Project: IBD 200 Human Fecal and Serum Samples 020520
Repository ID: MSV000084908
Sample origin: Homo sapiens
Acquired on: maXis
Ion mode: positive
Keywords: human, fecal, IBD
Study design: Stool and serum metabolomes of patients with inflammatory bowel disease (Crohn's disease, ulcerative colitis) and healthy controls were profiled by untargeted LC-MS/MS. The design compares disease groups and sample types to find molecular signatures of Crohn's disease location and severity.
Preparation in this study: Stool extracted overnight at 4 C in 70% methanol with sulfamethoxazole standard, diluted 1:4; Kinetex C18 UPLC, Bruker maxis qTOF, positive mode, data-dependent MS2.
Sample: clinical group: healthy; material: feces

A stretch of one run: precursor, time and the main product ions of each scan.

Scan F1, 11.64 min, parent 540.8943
tall, > 40 %: 200.9531 | medium, 10–40 %: 64.9774; 90.9783; 123.0433; 158.9629; 179.0687; 193.0847; 195.0992; 221.1222; 237.1141; 256.2659; 279.1299; 295.1523; 538.2575 | short, ≤ 10 %: 83.0587; 88.0751; 121.0645; 132.9881; 139.0742; 175.0337; 179.1042; 181.0838; 201.9556; 209.0860; 223.0927; 226.9549; 233.1177; 249.1560; 251.1232; 265.1045; 267.1231; 284.2864; 293.1345; 295.1098; 351.1971; 539.2518

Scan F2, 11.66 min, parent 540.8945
tall, > 40 %: 200.9531 | medium, 10–40 %: 123.0427; 137.0554; 158.9657; 237.1055; 282.2775; 311.1533 | short, ≤ 10 %: 64.9762; 80.9487; 83.0597; 90.9786; 103.0139; 124.0441; 132.0122; 159.0396; 181.0898; 193.0872; 197.0816; 201.9564; 205.0467; 209.0754; 210.0894; 226.9470; 235.1337; 251.1183; 256.2652; 281.1407; 283.2735; 309.1362; 311.2924; 347.1822; 367.2155; 409.2185; 539.2730

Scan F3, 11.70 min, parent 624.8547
tall, > 40 %: 622.0302 | medium, 10–40 %: 226.9519; 540.0045; 623.0314 | short, ≤ 10 %: 90.9766; 123.0420; 137.0591; 158.9641; 181.0793; 200.9538; 216.9252; 237.1091; 294.9395; 331.9546; 413.9774; 455.9893; 476.0002; 477.9902; 558.0147

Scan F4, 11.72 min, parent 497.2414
tall, > 40 %: 90.9776; 158.9642; 226.9522 | medium, 10–40 %: 123.0420; 179.0679; 193.0890; 253.1060; 323.1589 | short, ≤ 10 %: 137.0564; 162.9955; 164.9977; 181.0452; 181.0822; 185.8912; 195.1060; 197.0807; 209.0764; 211.0968; 221.0821; 235.1318; 253.1471; 273.1104; 279.1173; 284.1192; 295.1528; 307.1505; 318.7957; 367.1747; 383.1979; 407.2029; 495.2329; 497.2440

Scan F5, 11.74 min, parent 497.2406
tall, > 40 %: 90.9773; 158.9651; 226.9523 | medium, 10–40 %: 123.0411; 193.0891; 209.0796 | short, ≤ 10 %: 132.9864; 137.0580; 163.0736; 165.0961; 180.0683; 223.0939; 237.1135; 267.1185; 281.1107; 291.1549; 309.1673; 323.1401; 335.1833; 367.1710; 369.2210; 379.7802; 409.2477; 495.2537; 497.2428

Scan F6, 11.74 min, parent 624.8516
tall, > 40 %: 622.0309 | medium, 10–40 %: 226.9529; 623.0336 | short, ≤ 10 %: 90.9766; 123.0425; 158.9652; 200.9518; 216.9262; 218.9211; 237.1091; 393.9713; 477.9943; 540.0063; 541.0068; 558.0142

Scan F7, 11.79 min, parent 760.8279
tall, > 40 %: 226.9536 | medium, 10–40 %: 123.0414; 158.9655; 200.9543; 216.9233; 218.9243; 294.9406; 352.9040; 362.9241; 420.8862 | short, ≤ 10 %: 83.0608; 90.9773; 153.0528; 179.0704; 181.0808; 197.0823; 238.1168; 253.1427; 267.1212; 272.2993; 282.9718; 284.9100; 303.1163; 313.1267; 336.9235; 354.8954; 367.0394; 368.1834; 381.1953; 385.1795; 422.8836; 472.9040; 757.3733; 758.4036

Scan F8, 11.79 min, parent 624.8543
tall, > 40 %: 622.0294 | medium, 10–40 %: 226.9528; 540.0042; 623.0341 | short, ≤ 10 %: 90.9763; 123.0425; 158.9633; 200.9509; 209.0763; 216.9258; 218.9217; 293.1375; 295.1511; 331.9567; 475.9927; 477.9876; 558.0212

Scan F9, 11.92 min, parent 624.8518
tall, > 40 %: 622.0267 | medium, 10–40 %: 226.9521; 540.0065; 623.0322 | short, ≤ 10 %: 90.9772; 158.9633; 200.9530; 216.9229; 455.9833; 477.9900; 558.0133

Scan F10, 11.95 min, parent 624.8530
tall, > 40 %: 622.0292 | medium, 10–40 %: 226.9527; 623.0336 | short, ≤ 10 %: 90.9790; 123.0406; 197.0768; 200.9536; 216.9221; 218.9239; 455.9885; 475.9971; 477.9912; 540.0041; 558.0188

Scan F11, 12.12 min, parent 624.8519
tall, > 40 %: 622.0286 | medium, 10–40 %: 226.9516; 540.0031; 623.0315 | short, ≤ 10 %: 90.9781; 123.0411; 158.9646; 200.9563; 216.9251; 218.9165; 237.1117; 455.9871; 477.9890; 558.0201

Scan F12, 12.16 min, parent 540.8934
tall, > 40 %: 200.9515 | medium, 10–40 %: 64.9782; 123.0420; 181.0834; 209.0788; 223.0983; 251.1233; 283.2641; 311.2951 | short, ≤ 10 %: 90.9770; 132.9840; 137.0549; 177.0907; 179.0647; 193.0807; 195.0972; 197.0464; 203.0294; 205.0505; 216.9230; 221.1181; 226.9508; 233.1504; 235.1280; 239.1268; 249.0816; 256.2657; 265.1022; 267.1228; 277.1048; 278.1476; 295.1527; 336.9264; 351.1779; 538.2512; 539.2469

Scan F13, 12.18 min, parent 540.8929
tall, > 40 %: 200.9528 | medium, 10–40 %: 64.9780; 90.9766; 123.0433; 226.9551; 237.1130 | short, ≤ 10 %: 83.0609; 121.0592; 132.9903; 137.0584; 140.1119; 163.0746; 164.0785; 165.0528; 175.0745; 181.0809; 193.0803; 197.0809; 205.0464; 209.0806; 214.9568; 223.0929; 235.1303; 238.1156; 239.0916; 256.2627; 283.2639; 284.2908; 285.1443; 295.1507; 309.1607; 311.2981; 319.1861; 354.1519; 367.1697; 538.2614

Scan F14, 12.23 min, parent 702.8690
tall, > 40 %: 226.9515 | medium, 10–40 %: 158.9647; 362.9287; 430.9170 | short, ≤ 10 %: 90.9768; 123.0437; 163.0705; 164.0717; 179.0683; 196.1070; 197.0809; 200.9547; 205.0450; 209.0787; 216.9212; 221.0823; 265.1046; 267.1205; 283.1147; 293.1390; 294.9379; 298.9747; 385.1839; 497.2344; 699.6282; 700.6374

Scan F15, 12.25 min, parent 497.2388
tall, > 40 %: 90.9774; 158.9648; 226.9528 | medium, 10–40 %: 123.0413; 197.0757; 237.1096 | short, ≤ 10 %: 137.0564; 147.0022; 165.0508; 189.0498; 191.0684; 193.0847; 195.0974; 209.0805; 219.0937; 223.0946; 231.0596; 251.0884; 251.1348; 253.1373; 267.1232; 293.1356; 321.1693; 325.1557; 353.1491; 363.7953; 427.3264; 495.2278

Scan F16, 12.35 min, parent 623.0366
tall, > 40 %: 216.9234; 226.9521; 540.0057; 623.0328 | medium, 10–40 %: 90.9765; 158.9633; 181.0822; 193.0849; 200.9537; 211.0963; 362.9232; 393.9728; 413.9711; 415.9709; 475.9925; 477.9908; 558.0237 | short, ≤ 10 %: 121.0630; 209.0773; 235.1299; 248.9142; 271.1218; 281.1029; 289.0784; 311.9579; 333.1741; 333.2042; 349.9548; 357.1425; 455.9819; 541.0037; 621.3850

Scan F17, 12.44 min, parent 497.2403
tall, > 40 %: 90.9773; 158.9641; 226.9516 | medium, 10–40 %: 179.0690; 197.0727; 237.1107 | short, ≤ 10 %: 123.0402; 137.0581; 159.9661; 180.1067; 182.0940; 184.8954; 191.0698; 193.0886; 207.1026; 208.1015; 211.0974; 223.0974; 227.9572; 235.1277; 251.0883; 251.1268; 253.1092; 265.1509; 279.1263; 293.1722; 295.1587; 307.1442; 427.3123; 495.2769; 497.2343

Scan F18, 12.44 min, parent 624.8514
tall, > 40 %: 622.0304 | medium, 10–40 %: 226.9525; 623.0338 | short, ≤ 10 %: 123.0432; 158.9648; 200.9512; 216.9227; 221.1183; 237.1078; 331.9496; 351.1821; 393.9697; 413.9775; 415.9682; 455.9890; 475.9984; 477.9877; 540.0055; 541.0043; 558.0124

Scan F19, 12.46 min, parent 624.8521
tall, > 40 %: 622.0280 | medium, 10–40 %: 226.9532; 540.0106; 623.0316 | short, ≤ 10 %: 90.9766; 137.0555; 158.9651; 181.0808; 200.9537; 216.9234; 415.9742; 477.9952; 541.0172; 558.0193

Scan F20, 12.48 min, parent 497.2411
tall, > 40 %: 90.9771; 158.9647; 226.9507 | medium, 10–40 %: 83.0604 | short, ≤ 10 %: 91.9819; 93.0323; 121.0603; 123.0429; 137.0592; 138.0673; 161.0201; 177.0853; 179.0677; 193.0828; 195.1015; 209.0798; 233.1177; 237.1097; 249.1094; 251.1001; 253.1439; 259.1215; 295.1520; 323.1496; 336.8006; 415.2985; 433.2489; 495.2742

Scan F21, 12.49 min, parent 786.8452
tall, > 40 %: 226.9513 | medium, 10–40 %: 123.0446; 153.0542; 158.9629; 181.0823; 193.0880; 200.9534; 310.9286; 378.9120 | short, ≤ 10 %: 90.9638; 133.0232; 137.0559; 161.0201; 163.0719; 175.0369; 179.0674; 195.1000; 216.9199; 237.1130; 243.9408; 309.1627; 311.0132; 311.9331; 336.9223; 353.1889; 357.1518; 362.9365; 365.1606; 379.9164; 381.0673; 389.2326; 397.1821; 404.9099; 415.1752; 430.9099; 483.2538

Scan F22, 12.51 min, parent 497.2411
tall, > 40 %: 90.9768; 158.9648; 226.9529 | medium, 10–40 %: 123.0407; 179.0669; 181.0836; 197.0786; 237.1081 | short, ≤ 10 %: 121.0634; 137.0558; 162.9986; 163.0743; 177.0865; 195.1003; 207.1023; 209.0770; 219.1059; 223.0992; 225.0729; 251.1272; 267.1225; 277.1422; 279.1201; 293.1366; 309.1716; 311.1147; 311.1503; 318.7979; 365.1965; 494.2510; 495.2215

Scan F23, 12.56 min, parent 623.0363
tall, > 40 %: 226.9524; 623.0303 | medium, 10–40 %: 197.0764; 216.9255; 352.8957; 420.8859; 421.8963; 430.9166; 621.3258 | short, ≤ 10 %: 90.9770; 123.0432; 200.9514; 247.0591; 251.1225; 265.1043; 285.0132; 293.1409; 294.9405; 295.1546; 323.1617; 336.9277; 338.1926; 353.9180; 354.1646; 362.9260; 367.1668; 389.2905; 391.2102; 393.1846; 409.1860; 529.4120; 558.0123; 619.4321; 620.4218; 621.3930

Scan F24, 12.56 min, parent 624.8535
tall, > 40 %: 622.0286 | medium, 10–40 %: 226.9525; 540.0107; 623.0315 | short, ≤ 10 %: 90.9770; 158.9658; 193.0864; 200.9540; 216.9235; 218.9184; 237.1137; 295.1513; 477.9927

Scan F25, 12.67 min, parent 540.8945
tall, > 40 %: 200.9529 | medium, 10–40 %: 64.9774; 123.0405; 256.2636; 311.2900 | short, ≤ 10 %: 53.0102; 83.0623; 90.9780; 121.0631; 124.0477; 125.0198; 158.9646; 164.0816; 179.0671; 193.0849; 195.1000; 207.1018; 209.0842; 216.9226; 223.1037; 226.9536; 231.0613; 236.1373; 237.1070; 238.1161; 253.1055; 279.1221; 284.2925; 291.1119; 293.1723; 295.1554; 311.1406; 367.1703; 405.1652; 409.2073; 539.2848

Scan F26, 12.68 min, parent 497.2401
tall, > 40 %: 90.9770; 158.9642; 226.9516 | medium, 10–40 %: 123.0429 | short, ≤ 10 %: 83.0600; 124.0464; 137.0585; 164.0826; 176.9762; 179.0643; 193.0811; 195.1017; 207.1037; 208.8871; 209.0813; 225.0782; 237.1064; 251.1240; 253.1065; 279.1262; 291.1115; 293.1367; 318.7961; 336.8044; 391.2067; 439.2665

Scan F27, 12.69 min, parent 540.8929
tall, > 40 %: 200.9526 | medium, 10–40 %: 64.9783; 181.0864; 209.0790; 226.9496; 237.1102; 251.1225; 309.1674; 311.2957; 539.2716 | short, ≤ 10 %: 90.9759; 123.0419; 137.0575; 164.0773; 179.0699; 193.0852; 205.0443; 217.1141; 221.1164; 223.0943; 238.1257; 239.0905; 253.1083; 256.2613; 265.1038; 266.9792; 281.1389; 284.2927; 293.1775; 295.1570; 309.1304; 336.9252; 351.1785; 465.2450; 471.3054; 538.2678

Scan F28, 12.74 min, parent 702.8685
tall, > 40 %: 226.9527 | medium, 10–40 %: 158.9645; 362.9265 | short, ≤ 10 %: 90.9769; 123.0413; 132.9890; 137.0575; 139.0712; 159.9683; 175.0352; 181.0820; 191.0769; 197.0776; 200.9531; 216.9224; 221.1163; 228.9568; 251.0904; 253.1066; 279.1188; 291.1609; 294.9358; 298.9672; 323.1483; 345.1565; 367.1753; 407.1973; 430.9168; 597.4982; 699.4349; 699.5931; 700.6093; 701.3336

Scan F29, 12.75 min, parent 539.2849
tall, > 40 %: 200.9532 | medium, 10–40 %: 64.9797; 90.9791; 123.0432; 209.0814; 251.1283; 256.2600; 263.1198; 267.1207; 311.2964; 351.1859; 537.2408 | short, ≤ 10 %: 103.0114; 158.9626; 165.0529; 179.1037; 190.0896; 193.0821; 195.0965; 197.0762; 221.1203; 226.9505; 235.1293; 237.1075; 253.1021; 261.1087; 279.1161; 282.2815; 293.1297; 295.1177; 335.1883; 336.9228; 349.2003; 365.1528; 407.1965; 409.2224

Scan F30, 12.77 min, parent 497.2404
tall, > 40 %: 90.9768; 158.9644; 226.9520 | medium, 10–40 %: 237.1084 | short, ≤ 10 %: 121.0623; 123.0431; 137.0558; 139.0718; 159.9657; 181.0814; 195.1016; 197.0773; 207.1031; 209.0779; 221.1147; 227.9479; 235.1364; 238.1128; 249.1140; 251.1205; 267.1199; 295.1506; 296.1546; 318.7950; 351.1796; 367.1619; 495.2506; 495.3219; 497.2388

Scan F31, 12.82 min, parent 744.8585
tall, > 40 %: 200.9530; 226.9515; 336.9255 | medium, 10–40 %: 123.0411; 158.9626; 179.0689; 404.9141 | short, ≤ 10 %: 83.0610; 135.0002; 137.0572; 165.0510; 177.0884; 195.0980; 209.0831; 211.0936; 216.9200; 237.1149; 251.0895; 251.1225; 253.0998; 268.9636; 309.1282; 353.1642; 368.1813; 463.2441; 472.9041; 524.8328; 685.6113; 741.6812; 742.6345

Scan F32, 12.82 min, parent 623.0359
tall, > 40 %: 226.9532; 623.0290 | medium, 10–40 %: 200.9501; 216.9219; 352.8985; 362.9251; 420.8906 | short, ≤ 10 %: 123.0435; 125.0197; 137.0566; 158.9664; 181.0768; 193.0858; 221.0769; 237.1064; 249.1472; 265.1011; 309.1357; 311.1223; 323.1572; 336.9297; 349.1602; 353.9124; 418.1872; 419.9507; 422.8781; 431.9127; 451.2171; 540.0093; 555.2758; 621.3149; 621.3560

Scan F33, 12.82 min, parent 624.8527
tall, > 40 %: 622.0289 | medium, 10–40 %: 226.9527; 540.0063; 623.0327 | short, ≤ 10 %: 90.9783; 137.0551; 158.9646; 195.0995; 200.9537; 216.9231; 331.9561; 393.9681; 413.9771; 455.9909; 475.9926; 477.9883; 558.0271

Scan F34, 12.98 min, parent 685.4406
tall, > 40 %: 685.4371 | short, ≤ 10 %: 78.9773; 90.9758; 123.0416; 158.9658; 167.0650; 179.0638; 193.0871; 200.9543; 209.0866; 216.9260; 221.1069; 226.9529; 253.1049; 310.9250; 311.1430; 335.0030; 342.8746; 683.3394

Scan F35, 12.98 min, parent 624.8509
tall, > 40 %: 622.0282 | medium, 10–40 %: 226.9524; 540.0060; 623.0331 | short, ≤ 10 %: 90.9780; 123.0438; 158.9658; 200.9522; 209.0822; 216.9245; 393.9687; 415.9666; 455.9874; 475.9980; 477.9872; 558.0163

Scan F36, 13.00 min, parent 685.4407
tall, > 40 %: 685.4354 | short, ≤ 10 %: 81.0300; 90.9773; 123.0394; 132.9853; 158.9661; 164.0825; 181.0854; 200.9548; 207.1016; 216.9224; 218.9249; 221.1164; 223.0916; 226.9507; 228.0648; 233.1145; 235.1344; 237.1153; 253.1037; 253.1418; 267.1260; 275.1256; 276.8752; 293.1310; 313.1276; 331.1134; 337.0363; 441.2064; 599.5363; 683.3118; 683.3619; 683.6256

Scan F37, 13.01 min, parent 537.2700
tall, > 40 %: 200.9539 | medium, 10–40 %: 90.9783; 209.0809; 409.2187 | short, ≤ 10 %: 64.9777; 121.0595; 123.0413; 158.9672; 162.9959; 181.0896; 197.0791; 205.0443; 207.0995; 237.1106; 251.1261; 256.2672; 267.1207; 275.0862; 281.1385; 291.1572; 335.1455; 339.1400; 363.7871; 381.8015; 413.2430; 534.3127; 535.2538; 535.3264

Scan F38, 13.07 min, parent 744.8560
tall, > 40 %: 200.9527; 336.9283 | medium, 10–40 %: 83.0602; 226.9529; 253.1064; 404.9157; 472.8998 | short, ≤ 10 %: 90.9781; 158.9662; 193.0861; 195.0962; 268.9595; 298.9722; 309.1314; 310.9305; 323.1478; 337.9369; 473.9066; 741.6657

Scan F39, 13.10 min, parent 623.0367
tall, > 40 %: 200.9523; 226.9518; 477.9915; 540.0040; 623.0322 | medium, 10–40 %: 123.0414; 158.9661; 216.9234; 227.9532; 292.9289; 331.9558; 353.9566; 413.9710; 455.9892; 475.9968; 558.0250 | short, ≤ 10 %: 80.9495; 90.9754; 191.0765; 219.1004; 230.9814; 237.1115; 248.9197; 277.1469; 284.8158; 290.9305; 311.2951; 311.9488; 337.1666; 351.9545; 353.9169; 391.9779; 393.9716; 478.9750; 538.0272; 540.9901

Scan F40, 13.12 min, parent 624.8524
tall, > 40 %: 622.0272 | medium, 10–40 %: 540.0086; 623.0343 | short, ≤ 10 %: 123.0425; 158.9660; 200.9524; 216.9241; 218.9195; 226.9507; 393.9737; 476.0103; 477.9870; 558.0139
